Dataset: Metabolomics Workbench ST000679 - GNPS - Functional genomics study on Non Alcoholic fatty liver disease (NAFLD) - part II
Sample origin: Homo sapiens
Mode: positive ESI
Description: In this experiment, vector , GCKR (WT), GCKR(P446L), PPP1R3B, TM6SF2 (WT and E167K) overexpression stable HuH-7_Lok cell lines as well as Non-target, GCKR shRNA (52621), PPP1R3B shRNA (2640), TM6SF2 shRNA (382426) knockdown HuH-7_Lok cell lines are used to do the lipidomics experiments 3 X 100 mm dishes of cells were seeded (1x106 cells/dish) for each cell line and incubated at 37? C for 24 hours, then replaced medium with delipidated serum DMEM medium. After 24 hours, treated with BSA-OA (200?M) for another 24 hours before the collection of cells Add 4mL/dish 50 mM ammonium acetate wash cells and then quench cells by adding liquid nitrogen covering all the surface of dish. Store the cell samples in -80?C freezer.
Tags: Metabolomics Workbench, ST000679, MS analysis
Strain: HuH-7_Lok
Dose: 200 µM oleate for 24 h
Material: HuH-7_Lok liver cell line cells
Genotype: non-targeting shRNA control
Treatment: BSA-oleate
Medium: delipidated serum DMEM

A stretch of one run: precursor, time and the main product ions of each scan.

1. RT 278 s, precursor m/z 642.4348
119.0849|12
367.2812|5
385.2908|10
487.3339|7
491.3335|5
505.3531|19
582.2822|4
625.3243|13
625.4050|100
642.4374|66

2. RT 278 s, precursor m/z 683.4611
59.0633|5
500.4416|41
511.2012|7
566.2365|4
622.2994|3
622.3205|6
623.3163|49
624.4292|100
643.2909|6

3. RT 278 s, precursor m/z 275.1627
67.0548|12
88.1096|20
88.1182|13
113.9490|76
122.1021|32
131.0822|25
154.9751|62
191.0884|40
215.0278|21
216.0473|21
256.9554|100
275.1595|36

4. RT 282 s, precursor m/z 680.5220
59.0630|63
60.0652|6
184.0726|20
279.1138|3
335.1780|4
453.1185|4
509.1809|22
565.2480|16
621.3107|100
622.3114|6
678.1850|6
680.5217|24

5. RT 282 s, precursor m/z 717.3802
97.0762|24
184.0728|9
265.2764|1
576.4900|1
621.3167|3
622.2915|1
622.3077|2
659.2555|3
682.4738|1
699.5048|1
717.3762|100

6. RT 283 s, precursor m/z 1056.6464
509.1891|4
565.2458|7
621.3106|100
638.3326|46
643.2957|5
644.2949|7
1056.6482|25

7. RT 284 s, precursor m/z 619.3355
214.1757|9
478.4238|100
619.3317|59

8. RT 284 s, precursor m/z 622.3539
223.0517|18
224.0544|10
271.2046|9
272.2099|12
279.1148|15
280.1179|13
335.1770|13
336.1806|16
453.1230|15
454.1271|28
509.1858|39
510.1886|100
565.2495|12
566.2513|82

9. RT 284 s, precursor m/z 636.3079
184.0733|70
241.2011|8
495.3995|11
495.4341|47
509.1836|8
565.2462|42
601.4557|18
618.5144|12
619.2992|34
619.3210|25
621.3140|100
622.3140|72
636.3057|37

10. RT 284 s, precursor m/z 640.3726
336.1794|3
454.1255|4
455.1276|5
510.1880|12
511.1910|22
566.2496|6
567.2540|22
622.3138|6
623.3156|100

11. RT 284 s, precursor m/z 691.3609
69.0480|1
71.0614|14
184.0727|9
301.1375|6
413.2649|14
511.1978|1
623.3186|3
673.5287|2
691.3586|100

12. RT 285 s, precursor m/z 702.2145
184.0724|85
223.0645|9
281.0511|18
297.0817|11
341.0175|22
355.0694|45
371.1028|45
429.0912|32
445.1212|30
643.2748|12
643.3010|19
644.2966|52
667.1761|11
702.2156|100

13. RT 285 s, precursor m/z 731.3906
111.0524|2
111.0922|40
184.0718|30
185.0742|5
572.4789|7
590.4869|5
621.3082|5
643.2831|4
713.4753|2
713.5116|3
731.3927|100

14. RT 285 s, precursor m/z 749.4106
87.0558|12
129.1018|57
184.0715|100
185.0751|14
495.3304|6
497.3467|5
608.5246|4
622.2987|5
643.2936|21
731.5415|18
749.4046|79

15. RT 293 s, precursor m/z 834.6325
184.0728|9
219.1713|3
649.5197|4
776.5721|100
817.5189|6
834.6315|24

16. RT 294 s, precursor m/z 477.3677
59.0624|26
399.3767|2
417.1520|1
436.3072|1
459.3313|1
460.2689|1
477.3674|100

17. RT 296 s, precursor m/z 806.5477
184.0728|5
352.1854|2
553.3423|2
571.3572|2
621.4885|2
647.5077|4
665.5086|3
748.5242|2
748.5550|2
771.5206|13
788.5146|6
788.5487|2
789.5257|14
806.5424|100

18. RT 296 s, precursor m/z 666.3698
433.1449|2
453.1285|2
509.1840|6
565.2469|4
621.3102|53
666.3641|100

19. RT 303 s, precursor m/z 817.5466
163.1123|5
219.1734|14
364.1868|5
470.2278|9
526.2890|9
576.2724|3
632.3262|10
688.3944|42
697.5250|2
713.4980|2
744.4661|19
757.5421|2
800.5231|10
817.5487|100

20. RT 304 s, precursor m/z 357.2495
104.1084|2
118.9189|3
162.9486|23
184.0737|8
222.0142|8
236.2377|13
264.2750|11
339.2138|4
340.3208|5
340.3551|62
340.3787|5
348.2432|34
357.2482|100

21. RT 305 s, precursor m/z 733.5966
184.0732|26
675.5446|100
733.5963|22

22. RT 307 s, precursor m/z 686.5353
113.1324|4
149.0232|33
167.0330|7
184.0728|23
205.0852|9
261.1531|3
279.1589|37
391.2845|100
408.3102|3
514.4549|8
545.4517|21
638.4580|21
675.5445|62
676.5436|3

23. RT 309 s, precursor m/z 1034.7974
184.0778|8
413.2812|29
638.4498|29
641.4383|29
678.5035|100
678.5289|65
679.5154|8
697.5084|30
697.5345|82
698.5134|23
700.4966|23
1034.8027|93

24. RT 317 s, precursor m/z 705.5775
124.9995|5
184.0726|100
185.0757|38
703.2736|7

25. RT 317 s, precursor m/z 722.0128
184.0727|18
185.0759|2
444.2259|5
450.3084|7
476.3218|5
500.4843|3
521.4448|3
537.4927|5
680.3920|3
680.4344|4
704.5242|6
705.5239|8
716.5176|7
722.0145|100

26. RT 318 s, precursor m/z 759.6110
184.0720|23
363.2865|9
364.2914|9
574.4902|6
600.5064|4
618.5148|7
699.5406|8
701.5562|100

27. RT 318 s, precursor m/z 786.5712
184.0729|12
339.2874|2
601.5136|2
627.5329|7
645.5413|27
728.5215|50
768.5466|4
786.5654|100

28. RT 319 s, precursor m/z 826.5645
184.0733|59
325.2737|35
327.2874|100
337.2719|46
339.2906|24
373.2726|18
375.2885|44
385.2729|55
387.2910|24
549.4876|30
637.5213|11
791.5121|16
808.5823|89
809.5286|88

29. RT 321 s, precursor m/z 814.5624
184.0726|4
311.2585|3
337.2744|4
339.2894|100
361.2738|76
363.2874|4
625.5200|5
756.5446|4
779.5222|12
797.5320|42
814.5677|67

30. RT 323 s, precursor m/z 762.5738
184.0730|15
704.5221|100
762.5723|32

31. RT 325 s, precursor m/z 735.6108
184.0724|9
313.2743|3
339.2864|5
340.2907|5
549.4825|11
550.4915|100
677.5560|24

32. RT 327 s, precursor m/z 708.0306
124.9987|5
184.0717|100
185.0726|25
186.0777|22
528.4678|15
528.5088|6
652.4611|23
652.4803|7
667.4372|9
689.5584|53
690.5513|8
693.5361|13
704.5258|82
708.0201|36

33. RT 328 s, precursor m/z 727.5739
146.9819|4
184.0726|50
522.4589|6
538.4936|2
543.4459|4
544.4382|15
544.4612|4
667.4212|3
668.4377|42
709.5699|2
727.5719|100

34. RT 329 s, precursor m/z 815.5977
184.0726|8
219.1749|4
313.2710|7
314.2793|4
339.2888|17
340.2930|14
361.2716|12
362.2783|13
388.2943|3
730.5313|9
757.5496|11
780.5231|9
798.5358|21
815.5969|100

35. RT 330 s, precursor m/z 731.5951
124.9997|7
184.0728|100
185.0756|42
729.2050|10

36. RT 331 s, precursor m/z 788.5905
184.0728|15
730.5363|100
788.5870|29

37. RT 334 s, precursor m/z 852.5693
184.0722|13
313.2769|5
351.2913|4
353.3049|16
361.2744|5
363.2912|16
375.2889|11
377.3059|8
385.2753|13
575.5012|100
794.5480|4
817.5509|5
834.5977|14
835.5426|26

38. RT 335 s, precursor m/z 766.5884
184.0733|6
313.2741|99
339.2896|100
577.5157|9
731.5262|11
749.5326|47

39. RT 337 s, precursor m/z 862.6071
184.0731|11
538.5172|4
602.5239|13
677.5474|8
731.5344|4
804.5516|100
862.6013|55

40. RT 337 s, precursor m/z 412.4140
69.0674|1
212.2379|20
227.2011|14
230.2433|7
243.1755|1
377.3638|1
394.4085|3
395.3304|6
395.3705|1
412.4135|100

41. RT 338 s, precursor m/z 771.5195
184.0741|11
433.2280|5
459.2528|7
547.4648|12
612.5019|4
630.5037|3
630.5198|5
711.4501|4
712.4001|3
712.4387|3
730.5219|3
730.5482|11
740.5297|8
771.5200|100

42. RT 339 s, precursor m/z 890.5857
327.2890|5
385.2715|5
391.3195|7
613.5180|100
873.5480|20

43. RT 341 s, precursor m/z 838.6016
184.0724|11
653.5447|4
780.5533|100
838.6003|25

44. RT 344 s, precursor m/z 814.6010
184.0730|13
629.5389|4
756.5549|100
814.5974|33

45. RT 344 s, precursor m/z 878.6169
313.2735|6
601.5190|100
861.5508|15

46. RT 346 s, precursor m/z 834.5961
184.0721|42
563.3544|4
576.3594|6
632.4152|5
647.4326|6
647.4615|5
649.5186|100
675.4557|4
675.4899|11
703.5718|17
704.4904|5
720.4819|6
831.9048|4

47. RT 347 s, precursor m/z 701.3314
184.0722|23
285.2388|6
559.4680|11
560.4789|100
683.5762|3

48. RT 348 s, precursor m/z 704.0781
86.0976|3
124.9998|7
184.0729|100
185.0754|6
685.5654|5

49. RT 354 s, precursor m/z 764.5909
184.0732|17
579.5250|7
623.5007|18
706.5383|100

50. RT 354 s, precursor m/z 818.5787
184.0728|16
339.2899|20
365.3059|19
367.3169|1
629.5439|1
783.5549|2
801.5620|9
818.5718|100

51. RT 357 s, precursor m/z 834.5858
184.0734|13
185.0748|1
262.0500|2
563.3624|2
647.4601|2
649.5151|11
676.4565|2
732.5632|1
733.5508|7
734.5586|1
776.5803|3
788.5657|1
831.9277|1
834.5840|100

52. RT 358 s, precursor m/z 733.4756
86.0983|5
125.0001|11
184.0729|100
184.8566|5
184.9612|6
185.0754|39
497.3429|3
550.4918|3
731.2192|18

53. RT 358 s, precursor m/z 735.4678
184.0737|100
185.0766|46
186.0781|36
187.0813|5
733.2186|4

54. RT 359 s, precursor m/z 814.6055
184.0734|13
628.5374|5
629.5401|28
756.5541|100

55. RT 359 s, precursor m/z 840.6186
184.0742|12
651.5322|5
653.5361|6
654.5495|4
655.5569|16
757.5707|4
782.5688|100

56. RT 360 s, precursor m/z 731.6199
184.0735|100
185.0770|13

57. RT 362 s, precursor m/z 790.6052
184.0737|14
732.5540|100
790.6050|18

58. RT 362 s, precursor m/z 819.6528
184.0733|10
732.5481|100
819.6409|5

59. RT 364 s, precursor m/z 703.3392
184.0735|100
561.4880|5
562.4894|55
685.5668|4

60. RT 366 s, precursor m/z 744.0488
146.9859|4
184.0737|100
478.3221|4
550.5045|3
571.4697|13
572.4619|4
572.4800|6
695.4636|13
696.4568|7
732.5524|92
733.5598|95
744.0545|28

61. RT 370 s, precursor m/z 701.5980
264.2682|24
265.2719|21
503.4995|13
520.5039|9
521.5110|45
539.5201|7
683.5648|100

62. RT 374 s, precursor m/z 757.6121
184.0731|100
185.0748|5

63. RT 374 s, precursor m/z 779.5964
184.0731|89
185.0777|11
594.5314|9
594.5576|6
624.5005|31
638.5223|100
720.5638|9
721.5546|60
732.5428|13
732.5798|10
733.5502|5
733.5800|5
758.5707|41
759.5693|46

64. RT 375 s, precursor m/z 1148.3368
184.0722|10
597.4745|3
721.4777|4
746.5642|30
754.5530|4
758.5667|100
759.5704|17
760.5791|6
780.5467|60
781.5334|6
784.5795|7
792.5293|5
806.5623|5
1148.3287|37

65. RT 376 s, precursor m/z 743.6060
184.0731|15
600.5045|23
601.5092|19
602.5134|100

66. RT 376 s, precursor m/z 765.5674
623.5024|10
624.5051|100

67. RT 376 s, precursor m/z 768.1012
184.0723|25
563.5081|16
585.4770|27
599.5169|10
625.5114|20
626.5173|64
627.5191|29
709.4751|35
734.5693|13
747.5580|12
748.5966|7
758.5693|55
759.5615|100
760.5633|46

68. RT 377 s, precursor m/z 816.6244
184.0728|11
629.5482|5
630.5517|7
631.5536|39
675.5259|16
758.5659|100

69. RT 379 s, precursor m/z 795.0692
184.0748|23
625.5139|33
649.5222|100
651.5239|27
651.5461|19
652.5181|24
652.5443|19
653.5300|91
653.5656|18
758.5781|22
759.5652|23
781.5540|14
784.5680|15
790.5303|25

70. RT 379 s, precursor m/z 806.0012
184.0718|27
185.0719|5
601.5196|3
650.5379|5
746.5666|8
747.4637|6
747.4998|6
747.5707|100
748.5837|7
785.5862|12
786.5652|3

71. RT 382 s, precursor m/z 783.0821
124.9991|3
184.0727|100
185.0760|6

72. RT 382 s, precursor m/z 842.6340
184.0724|11
784.5840|100
842.6312|25

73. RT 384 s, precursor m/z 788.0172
124.9986|4
184.0725|100
185.0754|36
186.0757|27
187.0810|4
603.5349|10
647.4952|5
772.5787|5
773.5981|4
785.5813|5

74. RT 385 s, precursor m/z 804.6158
184.0724|16
649.5134|4
746.5675|100
804.6065|73

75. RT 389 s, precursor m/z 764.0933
184.0720|18
185.0753|8
579.5338|77
601.5024|4
623.5010|100
721.4598|6
721.4854|5
734.5706|23
735.5535|5

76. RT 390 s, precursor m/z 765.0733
184.0735|28
579.5312|47
580.5341|25
623.5012|42
623.5331|15
624.4971|31
624.5245|12
625.5160|100
734.5674|26
735.5531|11
756.5275|9
756.5687|21
757.5467|12
757.5582|18

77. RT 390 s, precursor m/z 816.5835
629.5465|3
630.5508|4
631.5552|24
675.5316|100

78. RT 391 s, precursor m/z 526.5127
250.2522|20
251.2558|37
252.2585|18
269.2650|4
270.2711|4
478.5011|3
490.4902|8
506.4953|3
508.4972|100
526.5054|17

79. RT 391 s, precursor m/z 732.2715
184.0736|100
185.0763|12

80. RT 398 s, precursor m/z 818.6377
184.0725|12
633.5743|4
677.5464|6
760.5840|100
818.6298|30

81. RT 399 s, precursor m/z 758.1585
184.0722|100
185.0734|4
616.5330|5
617.5305|8

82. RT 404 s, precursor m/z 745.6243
184.0729|26
314.2757|5
602.5225|19
603.5269|17
604.5272|100
745.6161|67

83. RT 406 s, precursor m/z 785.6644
184.0742|100
185.0770|9

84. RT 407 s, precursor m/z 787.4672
86.0988|4
125.0009|9
184.0739|100
184.8569|3
184.9633|6
185.0763|37
505.3484|3
522.3555|4
523.3599|5
604.5380|3
785.0916|22

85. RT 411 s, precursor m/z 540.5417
253.2712|3
264.2677|25
265.2717|37
266.2759|19
283.2802|4
492.5036|3
504.5061|9
522.5164|100

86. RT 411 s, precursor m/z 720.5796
184.0733|6
577.5168|12
578.5214|16
579.5256|100

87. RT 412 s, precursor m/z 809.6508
184.0732|26
604.5387|1
626.5225|3
750.5167|3
791.6362|1
809.6523|100

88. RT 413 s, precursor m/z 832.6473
184.0735|14
604.5419|5
745.5504|4
774.6002|100

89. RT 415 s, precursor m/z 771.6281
184.0726|4
340.2929|3
341.2971|4
342.3059|3
628.5366|24
629.5398|22
630.5430|100

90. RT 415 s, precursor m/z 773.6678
184.0731|100
578.5179|6
604.5375|6
630.5392|9
631.5467|4
632.5485|14
772.1247|4

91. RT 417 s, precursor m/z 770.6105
341.3048|7
342.3092|10
343.3120|6
627.5341|18
628.5379|28
629.5396|100
